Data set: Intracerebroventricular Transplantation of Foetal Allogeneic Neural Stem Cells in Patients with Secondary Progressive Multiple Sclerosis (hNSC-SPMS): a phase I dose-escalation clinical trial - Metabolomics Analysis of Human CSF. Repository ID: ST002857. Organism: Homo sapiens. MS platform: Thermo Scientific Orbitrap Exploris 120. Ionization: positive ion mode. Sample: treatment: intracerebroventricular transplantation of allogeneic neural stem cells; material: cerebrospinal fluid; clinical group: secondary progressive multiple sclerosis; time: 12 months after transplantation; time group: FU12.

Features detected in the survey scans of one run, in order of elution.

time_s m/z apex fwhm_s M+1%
231 117.5301 5.2e5 6 -
231 119.5230 4.7e5 5 -
231 169.9773 3.7e5 5 -
231 213.9462 2.9e5 4 -
231 141.9950 2.8e5 6 -
231 140.9812 2.6e5 3 -
231 111.5302 2.3e5 6 -
231 259.8942 2.2e5 3 -
231 300.9206 1.8e5 3 -
231 137.9875 6.2e5 6 -
231 105.0164 4.2e5 5 -
231 161.4943 3.7e5 2 -
231 94.5460 2.0e5 6 -
231 456.1682 2.0e5 10 -
231 279.9002 1.4e5 1 -
231 421.7659 1.1e5 2 -
231 119.0294 7.1e5 3 -
231 521.1358 3.8e5 19 -
231 108.0151 3.4e5 5 -
231 129.9790 2.5e5 8 -
231 251.9346 2.4e5 4 -
231 133.9746 1.5e5 9 -
231 78.5006 1.5e5 5 -
231 118.0165 1.5e5 2 -
231 172.9906 1.3e5 2 -
231 107.0199 5.4e5 7 -
231 119.5140 2.8e5 6 -
231 117.0246 2.5e5 4 -
231 595.1560 2.3e5 8 -
231 96.0110 2.0e5 4 -
231 191.0012 1.9e5 7 -
231 261.4653 1.7e5 5 -
231 133.0330 1.7e5 4 -
231 369.3517 1.4e5 4 -
231 117.0263 1.3e5 5 -
231 160.9644 1.0e5 3 -
232 150.0142 3.2e5 12 -
232 137.0375 2.8e5 5 -
232 150.9958 2.3e5 9 -
232 239.2370 2.2e5 8 -
232 203.0810 1.9e5 6 -
232 702.2140 1.7e5 8 -
232 89.0027 1.4e5 4 -
232 125.9643 2.1e5 5 -
232 156.9942 1.4e5 3 -
232 125.5356 2.7e5 4 -
232 160.0055 1.7e5 4 -
232 110.0329 1.3e5 2 -
232 238.4625 1.2e5 2 -
233 147.9837 1.4e5 3 -
233 611.1688 1.3e5 4 -
233 193.9891 2.6e5 6 -
233 132.0037 2.5e5 11 -
233 610.1847 1.1e5 2 -
233 554.1763 7.6e5 42 -
233 138.4800 3.7e5 4 -
233 165.9828 2.5e5 8 -
233 327.2531 1.3e5 4 -
233 595.1377 1.2e5 4 -
233 173.0301 4.7e5 10 -
233 83.0605 1.9e5 14 -
233 247.4678 1.5e5 6 -
234 174.9534 4.4e5 4 -
234 891.4457 3.8e5 1 -
234 834.9816 3.4e5 3 -
234 891.3807 3.0e5 2 -
234 955.4056 1.4e5 1 -
234 374.0977 1.4e5 2 -
234 326.8808 9.2e4 2 -
234 891.5119 3.8e5 3 -
234 318.8867 3.6e5 3 -
234 891.5793 3.4e5 3 -
234 835.0448 2.5e5 2 -
234 131.9299 2.5e5 4 -
234 955.2624 2.1e5 5 -
234 890.2454 2.0e5 4 -
234 196.9936 1.3e5 2 -
234 165.9941 1.0e5 5 -
234 555.1763 3.6e5 36 -
234 835.8569 3.4e5 4 -
234 955.0481 3.3e5 3 -
234 836.0446 3.0e5 4 -
234 835.7304 2.6e5 4 -
234 836.1072 2.2e5 4 -
234 786.6294 1.6e5 3 -
234 213.9829 1.0e5 5 -
234 891.7129 3.4e5 3 -
234 955.3346 3.1e5 5 -
234 890.5135 2.7e5 2 -
234 556.1729 2.2e5 26 -
234 835.6683 2.1e5 3 -
234 140.0683 1.7e5 16 -
234 785.7465 1.3e5 2 -
234 536.1661 1.2e5 7 -
234 83.5359 1.1e5 2 -
235 954.2642 1.5e5 3 -
235 203.0855 1.3e5 2 -
235 786.6891 3.4e5 2 -
235 113.0295 1.2e5 2 -
235 830.4178 9.9e4 3 -
235 156.9906 7.1e5 7 -
235 282.9104 2.4e5 4 -
235 114.5175 1.3e5 4 -
235 834.7940 2.7e5 4 70
235 94.0043 1.6e5 5 -
235 903.2984 1.5e5 2 -
236 107.5175 9.6e4 4 -
236 83.0375 8.7e4 6 -
236 890.4459 2.5e5 4 -
236 835.9193 2.4e5 4 -
236 190.0714 1.2e5 12 -
236 110.5416 1.1e5 7 -
236 158.0964 8.0e4 2 -
236 115.9642 6.0e5 11 -
236 112.5195 5.5e5 2 -
236 954.0482 1.6e5 4 -
237 955.1916 4.4e5 1 -
237 954.9773 2.1e5 5 -
237 953.9783 1.9e5 4 -
237 953.9058 1.8e5 4 -
237 610.1845 1.0e5 9 -
237 79.0179 1.0e5 2 -
237 947.8311 9.9e4 2 -
237 834.8568 3.1e5 1 -
237 890.5797 1.8e5 7 -
237 119.5144 1.3e5 4 -
237 119.0295 2.7e5 2 -
237 835.2322 1.7e5 2 -
237 954.1931 2.6e5 4 -
237 835.9811 2.4e5 4 -
237 296.5381 8.6e4 8 -
238 93.0042 1.9e5 12 -
238 786.6892 1.3e5 2 -
238 271.9165 9.2e4 5 -
238 247.9433 7.9e4 8 -
238 340.2847 7.7e4 9 -
238 631.1929 7.1e4 19 -
238 123.9645 1.5e5 9 -
238 955.4064 1.4e5 3 -
238 575.1058 1.2e5 6 -
238 785.8062 7.8e4 1 -
238 125.9537 7.5e4 6 -
238 786.7473 1.9e5 5 -
238 890.3128 1.8e5 2 -
238 786.8050 1.3e5 3 -
238 955.4778 1.3e5 3 -
238 114.5189 1.1e5 3 -
238 113.5175 2.2e5 7 -
238 448.1167 1.1e5 20 -
238 160.9644 5.8e4 3 -
239 125.5356 1.1e5 4 -
239 147.9837 1.0e5 8 -
239 98.0161 9.1e4 5 -
239 196.9936 8.5e4 6 -
239 890.5143 1.6e5 1 -
239 91.0277 1.1e5 6 -
239 191.0012 7.3e4 8 -
239 145.0353 2.8e5 25 -
239 954.9060 9.9e4 4 -
239 834.9195 9.8e4 2 -
239 123.0405 8.7e4 13 -
239 562.1295 8.0e4 6 -
240 955.0484 2.2e5 1 -
240 171.9591 7.3e4 7 -
240 261.4653 7.2e4 3 -
240 221.0346 7.1e4 13 -
240 132.0352 6.5e4 6 -
240 119.0295 1.7e5 1 -
240 834.7943 1.1e5 2 -
240 890.7780 9.6e4 3 -
240 702.2142 1.1e5 29 -
240 669.1753 9.7e4 21 -
240 557.1733 7.8e4 22 -
240 101.0116 7.4e4 2 -
240 115.5221 5.6e4 3 -
240 199.0294 1.3e5 15 -
240 69.9937 5.3e4 2 -
241 119.5152 5.3e4 6 -
241 189.9798 5.7e4 2 -
241 537.1665 5.4e4 14 -
241 891.4460 1.1e5 1 -
241 78.9990 8.0e4 5 -
241 101.0113 6.6e4 5 -
241 703.2146 6.4e4 31 -
241 891.9132 4.5e4 2 -
241 132.0656 4.3e4 3 -
242 119.0294 1.5e5 1 -
242 120.5258 6.2e4 6 -
242 102.5529 4.8e4 12 -
243 119.0294 1.3e5 1 -
243 113.0295 4.5e4 10 -
243 160.0055 4.3e4 9 -
243 107.5175 4.1e4 2 -
243 127.9722 4.0e4 2 -
243 156.9906 4.2e5 11 -
243 102.0096 1.2e5 14 -
243 143.9968 6.8e4 8 -
243 331.9157 4.6e4 1 -
243 98.0161 6.6e4 2 -
243 172.9906 5.1e4 2 -
